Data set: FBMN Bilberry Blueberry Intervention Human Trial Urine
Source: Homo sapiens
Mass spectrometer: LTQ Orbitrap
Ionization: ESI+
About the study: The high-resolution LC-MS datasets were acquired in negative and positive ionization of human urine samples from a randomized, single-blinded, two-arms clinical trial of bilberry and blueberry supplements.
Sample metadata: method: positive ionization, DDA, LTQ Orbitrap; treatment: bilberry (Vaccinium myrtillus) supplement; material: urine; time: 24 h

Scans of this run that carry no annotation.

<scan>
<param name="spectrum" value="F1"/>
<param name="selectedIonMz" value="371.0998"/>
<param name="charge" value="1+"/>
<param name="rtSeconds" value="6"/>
<mzs>355.0690 354.0841 348.9315 343.1821 341.3521 319.2261 319.1819 301.0578 283.0492 281.3344 262.7479 193.2332 193.1570 193.1292 193.1046 193.0874 193.0584 193.0326 193.0151 193.0018 192.9547 120.1040</mzs>
<intensities>1000 40 47 50 258 35 47 36 45 44 48 70 90 37 42 63 43 76 46 62 37 45</intensities>
</scan>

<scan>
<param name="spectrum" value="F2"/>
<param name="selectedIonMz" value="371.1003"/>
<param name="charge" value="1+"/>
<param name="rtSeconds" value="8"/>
<mzs>355.0686 348.9539 343.1830 341.3618 341.3255 341.2256 319.2866 319.1688 283.6848 262.7493 193.2265 193.1504 193.1149 193.0907 193.0438 193.0139 192.9960 191.7708 173.0724 156.9816 143.0354 129.1676</mzs>
<intensities>1000 37 81 136 138 41 36 41 118 43 62 76 52 74 62 75 70 72 35 32 72 42</intensities>
</scan>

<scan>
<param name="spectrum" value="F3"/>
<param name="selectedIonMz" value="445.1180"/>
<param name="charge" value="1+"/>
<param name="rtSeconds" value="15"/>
<mzs>429.0880 348.9661 343.1754 341.4214 341.3078 341.2592 341.0162 307.6833 262.7446 193.2140 193.1710 193.1332 193.1130 193.0874 193.0710 193.0431 193.0128 192.9776 192.9640 191.7710 156.9829 143.0367</mzs>
<intensities>1000 68 122 76 397 73 96 102 107 101 70 69 149 108 83 75 137 69 108 152 87 158</intensities>
</scan>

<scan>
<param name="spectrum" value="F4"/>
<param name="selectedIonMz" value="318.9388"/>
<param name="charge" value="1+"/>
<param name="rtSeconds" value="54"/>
<mzs>272.8940 262.7433 250.8780 248.8822 235.0869 204.9557 204.0978 198.8656 196.8681 193.2399 193.1747 193.1622 193.1370 193.1143 193.0733 193.0554 193.0098 192.9777 192.9599 182.8905 168.1566 143.0475</mzs>
<intensities>53 81 1000 52 48 137 46 226 48 62 45 60 64 54 75 77 55 77 86 107 39 45</intensities>
</scan>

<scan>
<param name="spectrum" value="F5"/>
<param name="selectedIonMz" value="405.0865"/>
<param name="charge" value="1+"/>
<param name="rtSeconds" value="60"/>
<mzs>387.0774 352.9645 348.9360 343.1827 341.3110 319.3176 307.1093 274.0222 273.9981 270.2470 262.7548 193.2357 193.1576 193.1364 193.0966 193.0643 193.0386 192.9998 192.9849 168.1608 154.0584 136.0480</mzs>
<intensities>146 164 100 168 528 105 512 1000 456 134 169 123 110 123 156 98 232 119 157 105 489 121</intensities>
</scan>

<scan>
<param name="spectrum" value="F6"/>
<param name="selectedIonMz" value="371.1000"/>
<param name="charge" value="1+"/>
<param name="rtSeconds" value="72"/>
<mzs>355.0687 348.9514 343.1892 341.3568 341.3122 341.2504 319.3667 319.2732 319.1631 262.7581 251.0988 196.8699 193.2072 193.1861 193.1705 193.1393 193.0771 193.0605 193.0154 192.9994 168.1652 143.0322</mzs>
<intensities>1000 44 65 270 45 43 46 60 52 64 47 52 52 49 68 91 76 64 67 52 43 85</intensities>
</scan>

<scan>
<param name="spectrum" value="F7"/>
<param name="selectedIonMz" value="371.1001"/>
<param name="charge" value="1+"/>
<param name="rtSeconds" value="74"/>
<mzs>355.0692 343.1881 341.3499 341.3129 341.2078 341.1201 319.2058 319.1646 283.2960 272.7446 262.7532 193.2188 193.1906 193.1494 193.1313 193.0891 193.0667 193.0314 193.0143 191.7707 168.1629 143.0321</mzs>
<intensities>1000 69 152 137 44 40 37 36 43 33 51 66 47 74 38 91 45 56 76 35 36 54</intensities>
</scan>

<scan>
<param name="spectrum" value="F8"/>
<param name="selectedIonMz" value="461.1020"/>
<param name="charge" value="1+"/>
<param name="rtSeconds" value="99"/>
<mzs>403.0466 371.0749 353.2034 343.1773 341.3463 327.0860 319.3559 319.1427 307.6815 283.0952 262.7446 242.0453 237.0736 193.2303 193.1809 193.1164 193.0743 193.0536 193.0034 192.9737 191.7689 143.0337</mzs>
<intensities>90 1000 65 79 253 52 52 58 50 102 50 462 53 56 89 87 90 63 54 50 74 125</intensities>
</scan>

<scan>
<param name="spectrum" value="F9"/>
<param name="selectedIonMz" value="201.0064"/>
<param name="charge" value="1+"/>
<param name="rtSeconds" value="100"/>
<mzs>193.1764 193.1571 193.1288 193.0671 193.0401 193.0231 192.9853 192.9579 161.0880 141.1016 139.0236 70.9214 54.0849 54.0800 54.0765 54.0736 54.0708 54.0680</mzs>
<intensities>51 32 46 59 43 64 56 34 30 36 1000 32 106 58 58 59 32 31</intensities>
</scan>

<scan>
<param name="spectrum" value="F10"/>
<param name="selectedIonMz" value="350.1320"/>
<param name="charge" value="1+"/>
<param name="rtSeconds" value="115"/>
<mzs>343.1938 341.3417 332.1119 314.1032 296.0917 284.0911 278.0799 275.0678 272.1037 270.2451 266.0789 230.1017 230.0803 212.0702 204.0869 203.0887 200.0708 193.0998 193.0888 184.0752 170.0598 130.0642</mzs>
<intensities>67 222 1000 170 113 533 58 73 54 66 53 64 199 87 105 68 87 57 67 128 89 93</intensities>
</scan>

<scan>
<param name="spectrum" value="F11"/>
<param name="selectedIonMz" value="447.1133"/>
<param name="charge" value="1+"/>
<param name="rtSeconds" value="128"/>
<mzs>431.0863 353.2573 345.2202 343.1819 341.4089 341.3069 341.2635 319.3022 319.1490 319.1071 271.0807 262.7498 253.0698 193.2380 193.2191 193.1598 193.1400 193.0544 193.0086 192.9748 192.9488 129.1470</mzs>
<intensities>222 75 59 124 96 370 94 58 81 58 1000 109 147 62 88 95 91 153 95 173 64 59</intensities>
</scan>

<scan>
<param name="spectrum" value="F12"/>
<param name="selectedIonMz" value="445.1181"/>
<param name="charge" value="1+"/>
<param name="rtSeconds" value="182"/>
<mzs>429.0877 359.0261 353.2028 348.9623 343.2031 341.2886 341.2404 341.0101 307.6806 262.7656 193.1476 193.0728 193.0364 193.0085 192.9612 192.9255 192.9047 192.8857 143.0335 129.1533 129.1395 129.1297</mzs>
<intensities>1000 82 79 90 138 348 86 81 69 92 106 87 115 87 139 109 79 62 146 86 83 58</intensities>
</scan>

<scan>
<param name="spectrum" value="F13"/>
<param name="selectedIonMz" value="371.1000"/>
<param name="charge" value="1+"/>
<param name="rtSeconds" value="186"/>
<mzs>355.0691 348.9580 343.1919 341.3551 319.0110 307.6796 262.7566 193.2031 193.1277 193.0508 193.0249 193.0068 192.9880 192.9596 192.9278 192.8909 191.7680 168.1650 143.0337 129.1590 129.1374 129.1278</mzs>
<intensities>1000 33 66 173 42 34 62 33 50 59 39 36 54 37 62 58 67 43 67 46 40 46</intensities>
</scan>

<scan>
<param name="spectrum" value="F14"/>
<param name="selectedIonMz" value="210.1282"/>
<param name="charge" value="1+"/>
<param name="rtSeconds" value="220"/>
<mzs>193.1014 192.0952 191.0889</mzs>
<intensities>488 1000 262</intensities>
</scan>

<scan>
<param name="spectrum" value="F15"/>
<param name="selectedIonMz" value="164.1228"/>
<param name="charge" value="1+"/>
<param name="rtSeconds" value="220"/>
<mzs>146.0900 145.0837 137.1118 136.1055 134.0901 133.0835 122.0898 122.0266 54.0840 54.0785 54.0755 54.0724</mzs>
<intensities>135 122 1000 847 85 69 49 78 79 61 51 40</intensities>
</scan>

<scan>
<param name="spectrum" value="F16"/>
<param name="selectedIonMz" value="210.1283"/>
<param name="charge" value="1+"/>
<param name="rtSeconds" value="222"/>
<mzs>193.1013 192.0951 191.0889</mzs>
<intensities>479 1000 272</intensities>
</scan>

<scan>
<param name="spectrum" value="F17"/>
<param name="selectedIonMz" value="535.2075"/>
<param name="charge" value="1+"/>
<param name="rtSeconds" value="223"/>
<mzs>341.3105 210.1280 193.1013 192.0952 191.0889</mzs>
<intensities>37 1000 115 269 73</intensities>
</scan>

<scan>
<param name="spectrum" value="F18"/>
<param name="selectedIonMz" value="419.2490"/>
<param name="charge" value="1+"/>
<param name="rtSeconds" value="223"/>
<mzs>353.1715 348.9469 343.2051 341.4085 341.2991 341.1882 262.7677 210.1282 193.2307 193.2089 193.1917 193.1678 193.1036 193.0864 193.0622 193.0112 192.9807 192.9606 192.0954 191.0889 143.0209 129.1669</mzs>
<intensities>45 67 62 55 275 51 53 1000 51 49 55 56 119 61 72 81 63 62 250 74 100 59</intensities>
</scan>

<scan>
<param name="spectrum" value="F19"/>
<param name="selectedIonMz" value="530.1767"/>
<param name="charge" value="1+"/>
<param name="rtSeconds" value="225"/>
<mzs>474.9619 467.1285 343.1948 341.4034 341.2947 341.1861 319.2277 319.1186 262.7597 205.0967 193.1723 193.1101 193.0979 193.0519 193.0199 192.9784 192.9583 188.0700 172.9376 143.0095</mzs>
<intensities>51 107 55 30 179 36 32 36 53 1000 61 43 35 58 36 57 36 723 31 35</intensities>
</scan>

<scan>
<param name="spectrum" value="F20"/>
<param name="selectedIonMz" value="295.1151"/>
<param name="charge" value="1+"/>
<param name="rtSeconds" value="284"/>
<mzs>279.2604 262.7682 225.0418 209.0105 207.0309 193.2087 193.1771 193.1589 193.1328 193.0987 193.0735 193.0249 193.0016 192.9801 192.9537 170.9904 168.1739 150.0768 143.0278 115.1468 115.1062 72.0570</mzs>
<intensities>31 71 177 39 56 62 43 30 95 53 73 70 71 50 36 41 36 1000 76 31 33 31</intensities>
</scan>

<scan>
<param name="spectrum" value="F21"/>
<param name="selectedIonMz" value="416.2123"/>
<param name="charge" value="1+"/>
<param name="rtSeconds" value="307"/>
<mzs>399.1848 353.1798 343.1907 341.3468 323.1678 262.7573 223.0963 193.1151 193.0711 193.0170 192.9390 143.0315</mzs>
<intensities>1000 181 33 127 32 40 98 34 33 45 41 33</intensities>
</scan>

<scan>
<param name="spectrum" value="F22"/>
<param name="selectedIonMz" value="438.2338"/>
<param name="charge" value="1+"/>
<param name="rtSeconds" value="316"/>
<mzs>394.2444 387.8742 352.9435 348.9429 343.1840 341.3213 341.2140 319.2346 319.1276 285.0881 270.1840 262.7512 193.2437 193.1969 193.1824 193.1525 193.1144 193.0685 193.0526 193.0378 192.9926 131.0364</mzs>
<intensities>1000 74 81 95 130 512 78 97 73 70 75 136 101 126 106 128 159 119 126 157 151 75</intensities>
</scan>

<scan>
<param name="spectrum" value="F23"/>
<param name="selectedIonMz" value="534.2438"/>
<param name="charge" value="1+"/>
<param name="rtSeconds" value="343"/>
<mzs>516.2347 490.2532 488.2379 480.7305 478.1789 474.9462 467.1044 358.2030 353.1908 348.9424 343.1805 341.3023 319.1316 300.1157 254.1147 193.2174 193.1133 193.0725 193.0451 192.9991 173.0644 143.0286</mzs>
<intensities>102 55 1000 194 89 53 116 63 129 51 69 261 55 98 64 61 71 75 80 72 90 77</intensities>
</scan>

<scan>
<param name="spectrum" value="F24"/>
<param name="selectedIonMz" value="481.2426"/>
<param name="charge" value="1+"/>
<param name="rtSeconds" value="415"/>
<mzs>467.1494 343.2134 341.3397 305.2106 287.2012 262.7726 193.1996 193.0873 193.0461 193.0071 192.9855 143.0275</mzs>
<intensities>75 45 138 1000 56 42 51 43 31 52 37 44</intensities>
</scan>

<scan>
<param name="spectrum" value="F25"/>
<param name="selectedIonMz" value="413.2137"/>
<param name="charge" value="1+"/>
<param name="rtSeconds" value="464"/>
<mzs>395.2025 377.2001 343.1934 341.3777 341.3256 338.2550 337.2522 320.2446 319.2460 262.7587 237.1842 237.1470 193.1934 193.1642 193.1188 193.0790 193.0551 193.0177 193.0037 192.9868 192.9685 129.1658</mzs>
<intensities>312 96 156 492 89 874 151 262 107 154 1000 659 131 142 152 104 142 96 121 105 137 86</intensities>
</scan>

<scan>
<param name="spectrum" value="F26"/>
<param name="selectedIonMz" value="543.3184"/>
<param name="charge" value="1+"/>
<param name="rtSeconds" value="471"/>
<mzs>474.9468 467.1300 409.3142 383.8562 376.2220 348.9374 343.1990 341.3536 319.0996 319.0561 262.7611 193.2026 193.1781 193.1001 193.0799 193.0560 193.0379 193.0044 192.9803 192.9451 192.9277 168.1680</mzs>
<intensities>95 244 68 64 1000 66 162 394 101 64 118 66 93 114 113 88 110 63 133 113 121 71</intensities>
</scan>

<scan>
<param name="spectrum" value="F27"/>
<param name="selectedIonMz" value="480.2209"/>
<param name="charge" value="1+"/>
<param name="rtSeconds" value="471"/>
<mzs>474.9569 467.1290 343.1964 341.3409 304.1897 262.7594 193.2162 193.1985 193.1394 193.1201 193.0282 192.9860 192.9452 143.0249 129.1681</mzs>
<intensities>30 74 48 128 1000 52 30 34 41 33 51 32 44 34 31</intensities>
</scan>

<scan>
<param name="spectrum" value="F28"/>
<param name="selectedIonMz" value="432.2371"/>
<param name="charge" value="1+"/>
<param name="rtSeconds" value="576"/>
<mzs>414.3031 387.1794 383.8698 343.2061 341.8034 341.3676 341.2601 336.2996 319.6657 319.3148 319.1508 281.1029 267.1229 262.7693 193.2413 193.1757 193.0986 193.0731 168.1687 164.0077 156.9708 143.0245</mzs>
<intensities>101 1000 50 109 43 353 45 44 67 102 53 61 51 110 71 153 102 44 63 50 57 137</intensities>
</scan>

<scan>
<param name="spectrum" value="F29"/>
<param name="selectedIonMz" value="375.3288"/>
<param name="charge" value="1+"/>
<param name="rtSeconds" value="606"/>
<mzs>343.1925 341.3920 319.1844 313.2362 262.7582 229.2148 211.2051 193.2264 193.1509 193.1334 193.0888 193.0367 192.9987 191.7760 143.0397 123.1169</mzs>
<intensities>38 122 31 1000 33 30 249 37 33 32 40 39 33 34 38 37</intensities>
</scan>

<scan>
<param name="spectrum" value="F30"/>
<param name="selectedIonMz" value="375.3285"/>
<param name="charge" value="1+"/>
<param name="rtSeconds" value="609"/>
<mzs>357.1692 343.1800 313.2365 262.7496 211.2049 193.2473 193.1965 193.1679 193.1226 193.0104 192.9909 143.0311</mzs>
<intensities>39 34 1000 39 230 47 31 45 45 42 33 44</intensities>
</scan>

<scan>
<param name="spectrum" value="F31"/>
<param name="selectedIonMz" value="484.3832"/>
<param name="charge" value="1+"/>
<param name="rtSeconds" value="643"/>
<mzs>474.9557 467.3565 467.1291 348.9450 343.1975 341.3787 341.3309 319.2461 270.2793 262.7619 238.2471 193.2440 193.1888 193.1505 193.1314 193.1106 193.0717 193.0520 193.0350 193.0158 168.1682 120.1029</mzs>
<intensities>105 1000 292 84 120 521 109 137 81 113 78 128 117 174 115 124 100 157 149 125 100 91</intensities>
</scan>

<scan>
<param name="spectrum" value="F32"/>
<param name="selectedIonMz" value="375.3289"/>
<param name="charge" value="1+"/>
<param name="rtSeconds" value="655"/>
<mzs>348.9333 343.2040 341.4117 341.3087 319.3700 319.1427 319.0301 313.2366 270.2481 262.7660 211.2043 193.1951 193.1734 193.1311 193.0790 193.0435 193.0230 193.0033 192.9789 172.9568 168.1701 143.0384</mzs>
<intensities>85 154 469 84 71 82 75 1000 88 118 266 156 96 122 195 134 92 166 97 69 81 86</intensities>
</scan>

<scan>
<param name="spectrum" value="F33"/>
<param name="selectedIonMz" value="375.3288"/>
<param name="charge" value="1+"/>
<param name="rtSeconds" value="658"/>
<mzs>352.9793 348.9366 343.2023 341.4197 319.3487 319.2189 319.1854 313.2365 270.2576 262.7644 211.2046 193.2421 193.2292 193.1572 193.1326 193.0888 193.0111 168.1712 143.0299 110.8695 95.0977 94.9028</mzs>
<intensities>106 68 149 500 76 89 90 1000 91 127 186 83 132 71 161 202 144 65 63 63 62 77</intensities>
</scan>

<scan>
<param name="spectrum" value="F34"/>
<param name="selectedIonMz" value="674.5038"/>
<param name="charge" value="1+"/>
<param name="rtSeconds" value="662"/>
<mzs>672.6783 657.4773 625.6840 572.1188 571.7880 571.6497 503.3063 474.9302 467.1410 409.3877 343.2061 341.3761 341.3214 287.2594 270.2148 262.7664 243.2316 193.2500 193.1897 193.1669 193.0710 192.9954</mzs>
<intensities>145 1000 45 45 106 55 73 67 142 52 87 246 51 47 43 63 68 58 54 58 91 52</intensities>
</scan>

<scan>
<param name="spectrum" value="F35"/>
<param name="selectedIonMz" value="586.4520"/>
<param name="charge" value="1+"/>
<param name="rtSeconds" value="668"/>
<mzs>572.1080 569.4248 475.0077 467.1495 415.2537 383.8557 343.2117 341.3816 341.3278 287.2603 262.7715 241.2204 193.2262 193.1753 193.1407 193.1158 193.0698 193.0331 193.0131 173.0683 168.1735 156.9758</mzs>
<intensities>203 1000 82 189 68 44 103 314 57 70 104 44 97 65 76 94 89 99 83 47 65 51</intensities>
</scan>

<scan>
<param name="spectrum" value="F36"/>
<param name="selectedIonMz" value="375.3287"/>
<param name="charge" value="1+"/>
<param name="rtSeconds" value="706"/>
<mzs>354.3689 352.9865 348.9409 343.2038 341.4213 341.3114 319.2965 319.1023 313.2364 262.7648 211.2052 193.2412 193.2167 193.1640 193.1340 193.0894 193.0487 193.0294 193.0083 192.9711 192.9536 120.1069</mzs>
<intensities>83 88 99 156 524 89 93 127 1000 188 193 149 115 146 147 127 152 108 102 188 97 97</intensities>
</scan>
